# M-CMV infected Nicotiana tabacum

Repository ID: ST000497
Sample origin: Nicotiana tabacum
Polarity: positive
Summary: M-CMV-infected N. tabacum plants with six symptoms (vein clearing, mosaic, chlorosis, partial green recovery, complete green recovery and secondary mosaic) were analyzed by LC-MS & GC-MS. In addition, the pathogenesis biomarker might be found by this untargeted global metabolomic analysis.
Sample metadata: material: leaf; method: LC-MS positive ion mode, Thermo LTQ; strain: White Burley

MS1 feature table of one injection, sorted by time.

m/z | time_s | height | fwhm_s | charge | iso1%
617.6 | 83 | 2.9e4 | 2 | - | -
375.2 | 83 | 2.3e4 | 4 | - | -
497.4 | 83 | 2.2e4 | 1 | - | -
432.0 | 83 | 1.4e4 | 3 | - | -
761.7 | 83 | 1.4e4 | 4 | 1 | 47
267.1 | 83 | 3.7e4 | 2 | - | -
426.8 | 83 | 2.3e4 | 3 | - | -
209.3 | 83 | 2.0e4 | 8 | - | -
749.8 | 83 | 1.9e4 | 2 | - | -
357.2 | 83 | 1.7e4 | 2 | - | -
430.9 | 83 | 1.6e4 | 3 | - | -
341.1 | 83 | 1.4e4 | 3 | - | -
177.2 | 84 | 4.3e4 | 2 | - | -
333.3 | 84 | 2.6e4 | 2 | - | -
557.8 | 84 | 1.5e4 | 2 | - | -
296.8 | 84 | 1.5e4 | 2 | - | -
340.5 | 84 | 1.4e4 | 1 | - | -
238.3 | 84 | 1.4e4 | 2 | - | -
307.4 | 84 | 1.4e4 | 1 | - | -
248.1 | 84 | 2.7e4 | 2 | - | -
142.1 | 84 | 2.2e4 | 2 | - | -
174.1 | 84 | 1.9e4 | 4 | - | -
440.4 | 84 | 1.8e4 | 8 | - | -
300.0 | 84 | 1.7e4 | 2 | - | -
389.5 | 84 | 1.4e4 | 4 | - | -
247.2 | 84 | 3.0e4 | 2 | - | -
330.2 | 84 | 2.7e4 | 2 | - | -
156.2 | 84 | 1.4e4 | 2 | - | -
441.0 | 85 | 4.9e4 | 3 | 1 | 36
261.1 | 85 | 3.2e4 | 2 | - | -
361.1 | 85 | 2.8e4 | 2 | - | -
295.7 | 85 | 2.5e4 | 11 | - | -
192.1 | 85 | 2.2e4 | 8 | - | -
401.0 | 85 | 2.2e4 | 1 | 1 | 21
235.1 | 85 | 1.5e4 | 4 | - | -
269.1 | 85 | 1.5e4 | 3 | - | -
324.8 | 85 | 6.7e4 | 3 | 1 | 33
119.0 | 85 | 4.2e4 | 2 | - | -
353.4 | 85 | 2.3e4 | 3 | - | -
141.0 | 85 | 2.1e4 | 2 | - | -
